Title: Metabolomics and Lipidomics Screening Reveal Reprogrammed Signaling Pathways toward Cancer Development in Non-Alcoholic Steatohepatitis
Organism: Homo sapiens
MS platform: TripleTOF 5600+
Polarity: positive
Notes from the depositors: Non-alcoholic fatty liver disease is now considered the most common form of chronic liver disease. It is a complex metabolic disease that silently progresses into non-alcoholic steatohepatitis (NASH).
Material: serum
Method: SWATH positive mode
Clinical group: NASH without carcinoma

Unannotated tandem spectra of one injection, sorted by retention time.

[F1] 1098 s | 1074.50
1. 518.291/316
2. 522.352/405
3. 534.293/306
4. 560.303/1000
5. 561.312/567
6. 563.209/395
7. 616.174/273
8. 1053.506/252
9. 1054.680/449
10. 1056.544/270
11. 1056.627/322
12. 1064.614/252
13. 1066.785/272
14. 1071.615/325

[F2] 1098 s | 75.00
1. 53.003/125
2. 53.039/70
3. 56.051/34
4. 59.048/1000
5. 60.045/63
6. 60.078/70
7. 61.032/99
8. 65.038/55
9. 67.051/37
10. 69.043/83
11. 70.063/38
12. 72.081/65

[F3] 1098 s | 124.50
1. 58.066/572
2. 59.050/385
3. 59.073/124
4. 65.039/156
5. 72.080/76
6. 73.064/153
7. 77.040/107
8. 91.053/89
9. 107.078/78
10. 114.092/145
11. 118.087/1000
12. 119.090/221
13. 121.031/205
14. 122.098/186

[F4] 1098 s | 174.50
1. 107.048/174
2. 133.064/180
3. 135.044/295
4. 136.048/159
5. 139.080/174
6. 149.023/499
7. 152.065/158
8. 157.084/197
9. 158.154/1000
10. 159.080/189
11. 163.047/204
12. 163.133/189
13. 165.070/675
14. 171.156/163

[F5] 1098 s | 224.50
1. 57.069/462
2. 93.068/275
3. 149.023/958
4. 159.062/391
5. 165.053/382
6. 177.055/301
7. 179.105/404
8. 193.123/709
9. 204.139/311
10. 205.158/1000
11. 217.110/326
12. 219.173/297
13. 220.180/454
14. 222.111/275

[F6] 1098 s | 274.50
1. 57.071/41
2. 121.029/35
3. 149.023/1000
4. 150.025/84
5. 190.079/37
6. 191.086/348
7. 192.088/61
8. 201.049/51
9. 205.086/52
10. 229.216/32
11. 253.212/33
12. 256.301/92
13. 270.314/35

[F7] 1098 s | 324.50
1. 91.053/213
2. 112.894/210
3. 119.086/194
4. 147.079/837
5. 163.074/237
6. 221.118/284
7. 277.211/197
8. 281.248/397
9. 295.224/185
10. 304.300/1000
11. 305.303/193
12. 309.208/444
13. 310.209/208
14. 316.282/235

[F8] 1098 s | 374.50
1. 147.078/431
2. 149.025/965
3. 163.076/1000
4. 233.156/857
5. 321.246/304
6. 343.264/295
7. 351.173/337
8. 354.254/354
9. 355.075/321
10. 361.286/289
11. 365.154/450
12. 366.305/526
13. 369.249/369
14. 371.107/314

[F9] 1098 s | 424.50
1. 133.090/218
2. 177.113/172
3. 279.232/1000
4. 280.236/215
5. 319.278/179
6. 357.270/201
7. 391.288/302
8. 395.290/200
9. 407.336/342
10. 409.272/191
11. 410.304/196
12. 411.294/172
13. 412.333/217
14. 421.229/186

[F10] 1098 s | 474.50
1. 104.107/598
2. 133.087/294
3. 181.026/285
4. 184.075/1000
5. 279.234/361
6. 341.019/435
7. 363.310/530
8. 401.266/429
9. 429.089/281
10. 445.120/295
11. 451.355/319
12. 461.289/760
13. 467.359/995
14. 468.371/465

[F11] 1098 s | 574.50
1. 104.106/131
2. 184.074/164
3. 227.201/119
4. 445.295/87
5. 489.319/131
6. 501.239/226
7. 551.339/115
8. 554.358/80
9. 560.312/1000
10. 561.319/432
11. 562.314/216
12. 563.209/256
13. 563.315/83
14. 572.376/774

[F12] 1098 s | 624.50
1. 227.203/348
2. 355.073/482
3. 560.313/384
4. 607.229/499
5. 610.187/821
6. 610.324/554
7. 611.183/557
8. 611.328/236
9. 612.181/501
10. 616.180/1000
11. 616.467/422
12. 617.179/384
13. 621.361/668
14. 622.366/250

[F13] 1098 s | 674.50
1. 227.198/231
2. 429.084/135
3. 560.314/135
4. 616.170/679
5. 617.180/250
6. 651.402/198
7. 652.421/210
8. 657.332/126
9. 660.487/161
10. 661.487/147
11. 665.381/1000
12. 666.394/391
13. 667.393/239
14. 672.459/169

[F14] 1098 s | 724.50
1. 184.073/505
2. 227.199/148
3. 560.321/259
4. 561.317/187
5. 706.384/200
6. 706.535/140
7. 708.469/301
8. 709.409/1000
9. 709.494/156
10. 710.409/762
11. 711.420/266
12. 715.484/201
13. 716.486/228
14. 717.451/141

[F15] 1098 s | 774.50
1. 184.072/524
2. 752.520/532
3. 753.512/402
4. 754.427/50
5. 754.511/126
6. 755.424/55
7. 756.561/63
8. 758.227/49
9. 758.566/1000
10. 759.225/49
11. 759.568/522
12. 760.219/59
13. 760.573/327
14. 761.582/101

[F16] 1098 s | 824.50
1. 184.073/198
2. 560.307/130
3. 801.452/125
4. 806.561/330
5. 808.583/227
6. 810.600/222
7. 811.515/353
8. 812.528/134
9. 817.467/1000
10. 818.474/535
11. 819.466/292
12. 820.524/511
13. 821.536/188
14. 822.526/160

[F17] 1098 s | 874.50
1. 518.301/102
2. 544.339/93
3. 560.316/417
4. 561.316/110
5. 852.502/154
6. 855.496/157
7. 855.614/90
8. 861.504/1000
9. 862.501/592
10. 863.508/306
11. 864.549/223
12. 865.576/98
13. 868.544/98
14. 872.529/102

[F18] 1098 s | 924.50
1. 560.311/483
2. 561.318/208
3. 902.481/236
4. 903.479/220
5. 905.513/1000
6. 906.517/760
7. 907.322/270
8. 907.538/331
9. 908.517/203
10. 913.473/231
11. 913.562/187
12. 918.435/299
13. 922.016/266
14. 922.518/181

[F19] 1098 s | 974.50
1. 518.297/458
2. 544.341/412
3. 560.307/1000
4. 561.325/489
5. 563.190/325
6. 616.173/462
7. 680.379/307
8. 844.241/339
9. 951.557/331
10. 952.325/515
11. 956.162/361
12. 962.524/332
13. 965.300/334
14. 966.566/350

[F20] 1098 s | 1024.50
1. 518.299/448
2. 560.308/1000
3. 561.312/603
4. 562.305/385
5. 563.200/348
6. 1002.678/419
7. 1003.509/463
8. 1004.619/389
9. 1007.492/342
10. 1009.590/404
11. 1013.660/374
12. 1014.494/375
13. 1019.553/471
14. 1022.494/655

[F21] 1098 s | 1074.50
1. 518.298/282
2. 560.313/1000
3. 561.315/246
4. 796.567/209
5. 990.102/207
6. 1050.650/483
7. 1053.325/240
8. 1059.547/214
9. 1064.636/215
10. 1066.699/215
11. 1068.509/242
12. 1070.516/338
13. 1070.605/230
14. 1071.426/258

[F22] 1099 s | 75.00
1. 53.002/124
2. 53.039/56
3. 55.054/54
4. 58.065/33
5. 59.050/1000
6. 60.048/92
7. 60.080/32
8. 61.029/76
9. 65.038/82
10. 68.047/46
11. 69.045/145
12. 70.064/65
13. 71.069/34

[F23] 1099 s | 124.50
1. 58.065/715
2. 59.049/533
3. 59.072/159
4. 65.038/244
5. 72.081/135
6. 73.065/178
7. 77.039/124
8. 91.054/121
9. 108.081/146
10. 114.090/146
11. 118.086/1000
12. 119.087/175
13. 120.083/120
14. 122.097/126

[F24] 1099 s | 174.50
1. 73.063/199
2. 77.037/159
3. 102.089/161
4. 105.031/143
5. 105.068/176
6. 107.048/174
7. 133.066/210
8. 135.041/380
9. 135.098/183
10. 149.024/565
11. 158.154/1000
12. 162.114/227
13. 165.070/570
14. 166.074/152

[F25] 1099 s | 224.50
1. 57.069/430
2. 149.025/949
3. 159.067/398
4. 165.060/309
5. 177.132/244
6. 179.107/560
7. 193.124/566
8. 194.131/251
9. 205.159/1000
10. 206.161/339
11. 207.166/252
12. 217.109/347
13. 219.177/296
14. 220.185/404

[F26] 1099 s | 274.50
1. 57.070/39
2. 121.029/48
3. 147.118/37
4. 149.024/1000
5. 150.027/83
6. 158.193/42
7. 186.225/35
8. 191.085/287
9. 192.091/70
10. 201.049/38
11. 205.086/57
12. 253.218/53
13. 256.301/99
14. 270.315/45

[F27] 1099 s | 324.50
1. 147.081/848
2. 151.098/211
3. 163.076/320
4. 279.231/315
5. 281.255/255
6. 291.246/379
7. 301.140/193
8. 303.242/229
9. 304.302/1000
10. 305.303/211
11. 307.237/190
12. 309.205/627
13. 316.293/224
14. 321.250/230

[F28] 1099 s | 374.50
1. 149.025/739
2. 163.076/1000
3. 233.153/748
4. 321.240/538
5. 335.275/458
6. 343.266/336
7. 355.075/370
8. 357.285/447
9. 363.286/336
10. 365.139/567
11. 365.269/523
12. 366.300/565
13. 367.223/547
14. 369.241/472

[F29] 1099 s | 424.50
1. 89.060/266
2. 133.087/330
3. 221.154/247
4. 279.234/1000
5. 391.287/292
6. 401.292/277
7. 405.272/508
8. 407.288/324
9. 407.328/349
10. 409.296/391
11. 410.305/343
12. 411.307/392
13. 412.341/262
14. 417.264/345

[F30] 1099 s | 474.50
1. 104.107/438
2. 133.086/274
3. 184.073/1000
4. 240.099/243
5. 279.232/315
6. 363.312/350
7. 445.123/238
8. 451.356/230
9. 461.289/713
10. 462.288/263
11. 465.353/260
12. 467.268/231
13. 467.356/978
14. 468.358/521

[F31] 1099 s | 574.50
1. 104.107/114
2. 184.074/193
3. 227.201/101
4. 489.320/192
5. 501.240/255
6. 555.408/95
7. 560.313/1000
8. 561.319/453
9. 562.316/205
10. 563.210/247
11. 563.332/101
12. 564.207/117
13. 565.210/115
14. 572.375/784

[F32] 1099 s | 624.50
1. 227.202/328
2. 355.073/475
3. 607.234/671
4. 609.238/216
5. 610.187/517
6. 610.330/888
7. 611.187/436
8. 611.329/386
9. 612.188/280
10. 616.181/1000
11. 616.454/457
12. 617.178/360
13. 617.466/237
14. 621.359/724

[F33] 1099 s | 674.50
1. 227.196/168
2. 429.086/176
3. 560.316/189
4. 616.175/576
5. 617.173/245
6. 651.403/240
7. 652.410/233
8. 657.335/169
9. 660.499/225
10. 665.388/1000
11. 666.382/344
12. 667.386/252
13. 671.459/261
14. 672.456/165

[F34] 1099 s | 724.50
1. 184.073/405
2. 227.204/132
3. 560.307/221
4. 701.421/138
5. 702.459/163
6. 707.404/172
7. 708.482/699
8. 709.411/1000
9. 710.419/294
10. 710.495/161
11. 711.415/223
12. 713.369/143
13. 715.467/241
14. 721.440/163

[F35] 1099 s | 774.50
1. 184.073/481
2. 185.075/49
3. 735.488/70
4. 737.454/51
5. 752.514/698
6. 753.516/365
7. 754.501/164
8. 758.568/1000
9. 759.570/550
10. 760.579/316
11. 761.577/105
12. 762.578/62
13. 768.593/48
14. 770.514/57

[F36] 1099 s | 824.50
1. 184.073/181
2. 806.563/380
3. 807.566/142
4. 808.591/332
5. 809.590/148
6. 810.595/292
7. 811.522/445
8. 812.539/199
9. 817.473/1000
10. 818.471/502
11. 819.489/278
12. 820.526/467
13. 821.525/260
14. 822.536/200

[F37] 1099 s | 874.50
1. 518.300/86
2. 560.308/267
3. 616.171/162
4. 850.501/118
5. 851.346/126
6. 854.500/97
7. 856.499/119
8. 859.531/93
9. 860.518/90
10. 861.503/1000
11. 862.509/470
12. 863.503/218
13. 871.366/103
14. 871.538/120

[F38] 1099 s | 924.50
1. 468.574/207
2. 518.303/350
3. 548.311/240
4. 560.314/656
5. 826.258/238
6. 904.486/222
7. 905.520/1000
8. 905.635/231
9. 906.543/588
10. 907.525/270
11. 909.554/210
12. 911.526/260
13. 920.570/212
14. 922.001/251

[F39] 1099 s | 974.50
1. 518.312/594
2. 560.319/1000
3. 563.206/564
4. 898.219/391
5. 950.568/875
6. 952.592/456
7. 953.384/403
8. 956.161/473
9. 956.547/548
10. 957.534/422
11. 962.196/402
12. 963.085/404
13. 965.533/443
14. 972.656/644

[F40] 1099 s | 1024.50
1. 560.308/1000
2. 561.312/412
3. 562.303/291
4. 972.148/295
5. 1002.090/329
6. 1002.522/313
7. 1002.700/509
8. 1003.508/299
9. 1009.589/284
10. 1012.558/392
11. 1016.611/423
12. 1017.447/451
13. 1019.521/483
14. 1020.496/484

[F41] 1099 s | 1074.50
1. 548.304/381
2. 560.311/1000
3. 561.307/484
4. 1052.589/464
5. 1057.613/596
6. 1059.560/400
7. 1060.674/422
8. 1063.573/712
9. 1064.582/445
10. 1065.634/423
11. 1066.611/398
12. 1068.601/401
13. 1070.720/398
14. 1072.536/354

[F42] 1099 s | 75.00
1. 53.003/94
2. 53.040/47
3. 57.033/37
4. 59.051/1000
5. 60.047/69
6. 60.083/60
7. 61.032/89
8. 65.041/49
9. 69.045/179
10. 70.067/37

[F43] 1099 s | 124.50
1. 58.066/569
2. 59.050/401
3. 59.072/148
4. 65.038/114
5. 73.065/99
6. 77.039/130
7. 100.076/119
8. 108.079/127
9. 109.010/77
10. 115.058/89
11. 117.059/92
12. 118.087/1000
13. 121.028/161
14. 122.096/103

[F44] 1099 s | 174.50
1. 105.068/155
2. 117.062/153
3. 135.042/530
4. 149.023/666
5. 149.105/155
6. 150.028/173
7. 155.082/170
8. 157.078/253
9. 158.096/228
10. 158.153/1000
11. 159.082/161
12. 162.111/204
13. 165.068/646
14. 170.098/252

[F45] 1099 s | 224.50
1. 57.068/266
2. 91.053/235
3. 93.068/238
4. 149.022/971
5. 159.065/250
6. 165.061/206
7. 179.103/346
8. 193.121/333
9. 203.142/202
10. 205.158/1000
11. 206.163/209
12. 209.159/205
13. 219.176/232
14. 220.183/266

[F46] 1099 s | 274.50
1. 57.071/38
2. 121.028/47
3. 149.023/1000
4. 150.027/118
5. 186.221/37
6. 191.086/233
7. 192.090/44
8. 201.048/31
9. 205.087/59
10. 256.302/69
11. 270.314/47

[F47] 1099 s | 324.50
1. 133.091/230
2. 147.079/763
3. 151.095/275
4. 163.074/373
5. 221.115/236
6. 279.235/229
7. 281.249/221
8. 291.243/893
9. 304.297/1000
10. 305.301/204
11. 309.199/521
12. 311.234/214
13. 317.114/203
14. 317.207/235

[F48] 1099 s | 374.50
1. 133.085/593
2. 149.022/671
3. 163.075/1000
4. 233.152/567
5. 303.229/258
6. 321.238/248
7. 335.276/280
8. 351.250/282
9. 355.070/387
10. 363.254/301
11. 365.137/430
12. 366.292/302
13. 367.226/280
14. 371.106/258

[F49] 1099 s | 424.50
1. 133.084/683
2. 177.113/350
3. 185.114/474
4. 221.146/358
5. 279.229/1000
6. 283.170/350
7. 391.284/347
8. 395.306/436
9. 407.328/662
10. 408.281/381
11. 410.301/606
12. 411.312/451
13. 417.258/873
14. 419.268/352

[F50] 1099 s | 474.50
1. 104.106/399
2. 133.087/216
3. 184.074/750
4. 279.230/258
5. 341.017/234
6. 363.309/324
7. 445.116/237
8. 451.359/373
9. 461.288/1000
10. 462.286/270
11. 463.302/281
12. 465.353/217
13. 467.357/900
14. 468.367/492

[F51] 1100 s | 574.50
1. 104.107/180
2. 184.074/279
3. 227.200/166
4. 489.317/232
5. 501.237/216
6. 555.376/178
7. 560.311/948
8. 561.320/384
9. 562.311/190
10. 563.207/326
11. 563.329/115
12. 564.206/104
13. 565.206/99
14. 572.371/1000

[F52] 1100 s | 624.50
1. 227.200/341
2. 355.068/398
3. 605.362/216
4. 607.224/593
5. 609.235/287
6. 610.182/702
7. 610.318/496
8. 611.183/515
9. 611.322/298
10. 612.177/382
11. 616.174/1000
12. 616.459/292
13. 617.179/500
14. 621.358/562

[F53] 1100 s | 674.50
1. 429.087/161
2. 560.308/157
3. 616.171/476
4. 617.181/234
5. 651.405/182
6. 652.422/170
7. 653.398/218
8. 654.403/130
9. 660.484/256
10. 661.398/183
11. 665.380/1000
12. 666.389/310
13. 667.397/158
14. 671.452/238

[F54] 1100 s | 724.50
1. 184.074/490
2. 560.323/115
3. 561.330/115
4. 691.468/184
5. 708.489/1000
6. 709.414/678
7. 709.486/418
8. 710.424/324
9. 710.515/130
10. 711.442/224
11. 715.485/237
12. 717.379/106
13. 721.441/130
14. 722.431/111

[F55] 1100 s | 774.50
1. 184.074/500
2. 277.215/57
3. 735.493/99
4. 736.488/67
5. 737.460/56
6. 752.518/878
7. 753.519/486
8. 754.522/139
9. 755.517/56
10. 756.556/79
11. 758.572/1000
12. 759.570/514
13. 760.578/354
14. 761.593/136

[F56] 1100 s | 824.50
1. 184.074/181
2. 560.318/153
3. 806.569/217
4. 807.591/116
5. 808.593/367
6. 810.608/217
7. 811.516/443
8. 812.511/162
9. 817.469/1000
10. 818.472/551
11. 819.465/202
12. 820.527/554
13. 821.538/165
14. 822.533/132

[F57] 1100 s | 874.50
1. 518.290/108
2. 560.310/302
3. 561.308/121
4. 563.200/121
5. 852.566/106
6. 857.510/127
7. 858.583/112
8. 860.548/138
9. 861.488/1000
10. 862.489/736
11. 863.491/300
12. 864.512/145
13. 865.488/133
14. 872.547/140

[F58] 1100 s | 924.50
1. 518.307/338
2. 560.311/393
3. 692.371/484
4. 768.314/338
5. 870.235/307
6. 902.298/471
7. 903.359/287
8. 905.523/1000
9. 906.529/696
10. 908.493/287
11. 908.540/328
12. 910.326/288
13. 910.567/290
14. 913.465/288

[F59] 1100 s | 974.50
1. 518.301/548
2. 560.315/1000
3. 561.321/378
4. 563.209/342
5. 902.191/336
6. 951.554/395
7. 953.570/327
8. 960.541/380
9. 962.141/348
10. 962.626/397
11. 963.427/561
12. 968.146/494
13. 969.429/414
14. 970.511/348

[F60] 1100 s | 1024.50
1. 518.299/551
2. 544.347/372
3. 560.312/1000
4. 1000.651/565
5. 1001.565/347
6. 1006.546/348
7. 1009.509/593
8. 1010.124/392
9. 1014.285/393
10. 1015.354/350
11. 1015.580/437
12. 1016.671/743
13. 1017.494/350
14. 1021.676/549

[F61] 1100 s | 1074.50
1. 518.313/679
2. 560.313/1000
3. 1060.531/621
4. 1063.540/564
5. 1065.640/876
6. 1066.708/810
7. 1066.975/499
8. 1067.640/561
9. 1067.812/499
10. 1068.632/499
11. 1069.482/624
12. 1071.173/562
13. 1071.533/750
14. 1072.745/562

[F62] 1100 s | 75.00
1. 50.017/32
2. 51.022/82
3. 53.002/113
4. 53.038/57
5. 55.052/55
6. 59.050/1000
7. 60.049/86
8. 61.036/70
9. 69.045/179
10. 70.066/82
11. 72.080/41

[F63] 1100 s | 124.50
1. 55.052/81
2. 58.065/595
3. 59.049/357
4. 59.070/241
5. 65.036/180
6. 72.078/103
7. 73.065/137
8. 77.039/135
9. 108.075/103
10. 114.088/133
11. 118.085/1000
12. 119.084/89
13. 121.028/161
14. 121.082/102

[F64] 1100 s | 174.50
1. 91.052/119
2. 102.089/153
3. 105.070/125
4. 107.048/113
5. 135.043/350
6. 135.113/116
7. 149.022/484
8. 158.154/1000
9. 162.115/124
10. 163.035/124
11. 163.075/163
12. 165.069/297
13. 170.094/130
14. 171.145/139

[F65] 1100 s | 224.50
1. 57.069/560
2. 91.053/267
3. 145.098/223
4. 149.022/970
5. 159.061/371
6. 179.105/475
7. 193.120/420
8. 205.157/1000
9. 207.159/272
10. 214.088/235
11. 217.102/344
12. 219.174/322
13. 220.181/427
14. 222.112/271

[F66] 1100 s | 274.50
1. 57.070/54
2. 149.023/1000
3. 150.027/123
4. 186.222/42
5. 191.085/276
6. 192.090/48
7. 205.087/74
8. 247.229/66
9. 251.190/44
10. 253.217/45
11. 256.300/135
12. 257.303/37
13. 270.281/62
14. 270.315/70

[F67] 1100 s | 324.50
1. 121.099/188
2. 133.092/237
3. 147.081/766
4. 151.096/449
5. 163.075/361
6. 277.209/283
7. 279.229/307
8. 291.251/1000
9. 295.221/209
10. 300.352/177
11. 304.298/757
12. 305.303/308
13. 309.209/387
14. 318.284/183

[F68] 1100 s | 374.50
1. 89.059/284
2. 133.086/583
3. 149.022/581
4. 163.076/1000
5. 177.112/215
6. 195.126/323
7. 233.153/748
8. 335.281/682
9. 336.286/232
10. 355.073/214
11. 365.137/322
12. 366.303/271
13. 367.222/352
14. 371.107/244

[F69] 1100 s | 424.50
1. 89.059/368
2. 133.084/477
3. 177.109/254
4. 229.216/218
5. 279.231/605
6. 283.172/315
7. 401.292/182
8. 407.272/231
9. 407.339/288
10. 410.301/210
11. 412.339/274
12. 417.260/1000
13. 418.265/231
14. 421.232/229

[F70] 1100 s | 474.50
1. 104.106/306
2. 133.085/198
3. 184.072/540
4. 279.231/197
5. 341.014/182
6. 363.305/201
7. 445.116/233
8. 451.361/235
9. 461.288/1000
10. 462.287/272
11. 465.352/189
12. 467.272/161
13. 467.356/681
14. 468.373/458

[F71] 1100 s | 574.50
1. 104.105/109
2. 184.073/223
3. 227.198/122
4. 489.316/229
5. 501.237/211
6. 551.336/129
7. 559.300/101
8. 560.309/861
9. 561.316/394
10. 562.316/202
11. 563.206/309
12. 563.325/137
13. 564.201/122
14. 572.369/1000

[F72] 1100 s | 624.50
1. 227.200/322
2. 355.066/398
3. 607.225/721
4. 608.233/259
5. 609.229/215
6. 610.181/736
7. 610.326/573
8. 611.188/445
9. 612.189/362
10. 616.175/1000
11. 616.463/233
12. 617.178/343
13. 621.360/623
14. 622.364/271

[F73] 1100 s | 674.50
1. 227.199/189
2. 341.018/195
3. 355.067/192
4. 429.083/196
5. 616.171/537
6. 617.178/237
7. 660.485/275
8. 661.419/192
9. 665.383/1000
10. 666.392/281
11. 667.370/258
12. 670.430/180
13. 671.357/199
14. 671.454/305

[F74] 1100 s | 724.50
1. 184.072/198
2. 560.313/97
3. 691.469/110
4. 704.510/89
5. 708.488/1000
6. 709.416/195
7. 709.495/433
8. 710.427/142
9. 710.493/114
10. 711.411/133
11. 713.433/61
12. 715.457/115
13. 716.495/80
14. 720.445/65

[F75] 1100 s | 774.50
1. 184.074/558
2. 735.500/88
3. 736.492/61
4. 737.450/69
5. 752.519/811
6. 753.519/414
7. 754.518/211
8. 757.557/66
9. 758.218/65
10. 758.574/1000
11. 759.575/526
12. 760.585/371
13. 761.583/114
14. 770.526/69

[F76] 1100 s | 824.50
1. 184.073/193
2. 806.569/201
3. 807.565/189
4. 808.583/294
5. 809.599/119
6. 810.597/250
7. 811.525/456
8. 812.529/167
9. 817.472/1000
10. 818.484/448
11. 819.475/304
12. 820.533/561
13. 821.518/287
14. 822.537/205

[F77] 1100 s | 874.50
1. 518.294/103
2. 560.304/229
3. 853.424/102
4. 855.516/141
5. 858.562/171
6. 859.522/146
7. 861.382/111
8. 861.490/1000
9. 862.501/482
10. 863.480/221
11. 866.507/133
12. 866.561/123
13. 868.527/97
14. 872.539/107

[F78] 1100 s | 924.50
1. 560.313/551
2. 563.199/470
3. 690.399/430
4. 754.341/326
5. 814.253/323
6. 904.477/491
7. 905.519/1000
8. 906.305/444
9. 907.262/417
10. 907.523/402
11. 908.398/358
12. 912.606/417
13. 920.497/555
14. 921.991/316

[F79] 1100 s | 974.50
1. 518.299/719
2. 560.313/1000
3. 561.320/620
4. 616.189/503
5. 950.558/509
6. 952.555/557
7. 953.655/648
8. 956.189/511
9. 958.152/602
10. 961.464/511
11. 965.266/603
12. 965.514/604
13. 966.537/603
14. 969.574/513

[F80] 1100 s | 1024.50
1. 518.306/488
2. 560.313/1000
3. 941.216/454
4. 942.190/432
5. 960.145/487
6. 994.894/470
7. 1005.987/573
8. 1007.524/422
9. 1010.969/470
10. 1012.450/554
11. 1012.602/732
12. 1015.696/475
13. 1018.569/580
14. 1019.513/711

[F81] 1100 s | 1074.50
1. 544.332/628
2. 560.312/780
3. 561.322/515
4. 1052.177/580
5. 1055.577/535
6. 1058.582/1000
7. 1059.549/611
8. 1062.538/583
9. 1066.697/584
10. 1067.660/438
11. 1068.539/876
12. 1069.561/438
13. 1070.577/516
14. 1071.576/664

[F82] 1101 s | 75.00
1. 51.023/40
2. 53.001/140
3. 53.040/67
4. 58.064/94
5. 59.049/1000
6. 60.050/39
7. 61.031/48
8. 69.045/194
9. 72.083/34

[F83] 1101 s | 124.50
1. 58.063/635
2. 59.048/297
3. 59.071/205
4. 65.036/195
5. 72.079/104
6. 73.063/151
7. 81.068/123
8. 91.053/141
9. 93.057/121
10. 108.080/123
11. 118.083/1000
12. 119.090/105
13. 121.025/244
14. 122.097/155

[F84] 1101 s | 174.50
1. 57.069/194
2. 65.036/179
3. 105.033/230
4. 107.048/207
5. 115.053/214
6. 117.065/196
7. 130.068/201
8. 135.044/394
9. 149.022/681
10. 152.141/199
11. 158.154/1000
12. 161.098/235
13. 165.071/502
14. 170.099/180

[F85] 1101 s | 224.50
1. 57.070/411
2. 145.103/307
3. 149.024/942
4. 158.028/262
5. 159.066/458
6. 165.061/249
7. 177.057/229
8. 179.109/398
9. 193.122/610
10. 205.159/1000
11. 207.168/263
12. 219.178/308
13. 220.181/468
14. 222.117/255

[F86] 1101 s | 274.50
1. 57.070/49
2. 107.073/42
3. 149.022/1000
4. 150.025/115
5. 158.189/31
6. 191.085/210
7. 192.090/37
8. 205.087/51
9. 247.227/48
10. 256.302/82
11. 269.207/30
12. 270.276/39

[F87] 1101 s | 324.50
1. 89.060/201
2. 133.088/186
3. 147.078/574
4. 151.096/422
5. 163.075/267
6. 277.214/161
7. 279.230/244
8. 281.241/174
9. 291.252/1000
10. 292.256/199
11. 304.297/531
12. 309.201/177
13. 310.219/160
14. 313.237/238

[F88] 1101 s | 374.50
1. 89.058/490
2. 133.086/708
3. 149.021/621
4. 163.073/909
5. 195.122/274
6. 233.152/658
7. 239.145/296
8. 303.225/273
9. 335.277/1000
10. 336.284/350
11. 365.134/340
12. 365.276/274
13. 367.220/367
14. 371.102/293

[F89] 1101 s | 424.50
1. 89.059/246
2. 133.086/406
3. 177.112/216
4. 229.215/163
5. 279.233/279
6. 283.174/202
7. 375.285/148
8. 401.296/239
9. 407.280/150
10. 407.334/219
11. 412.340/195
12. 417.263/1000
13. 418.267/253
14. 419.267/285

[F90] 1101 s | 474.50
1. 104.105/225
2. 133.085/180
3. 184.073/500
4. 279.230/157
5. 341.015/212
6. 401.263/172
7. 445.118/182
8. 451.358/265
9. 461.287/1000
10. 462.289/245
11. 463.279/167
12. 465.359/172
13. 467.356/709
14. 468.372/466

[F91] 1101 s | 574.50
1. 104.105/103
2. 184.072/187
3. 227.199/139
4. 489.318/310
5. 490.325/89
6. 501.234/181
7. 512.409/174
8. 539.377/84
9. 556.402/88
10. 560.311/768
11. 561.317/351
12. 562.315/160
13. 563.203/289
14. 572.372/1000
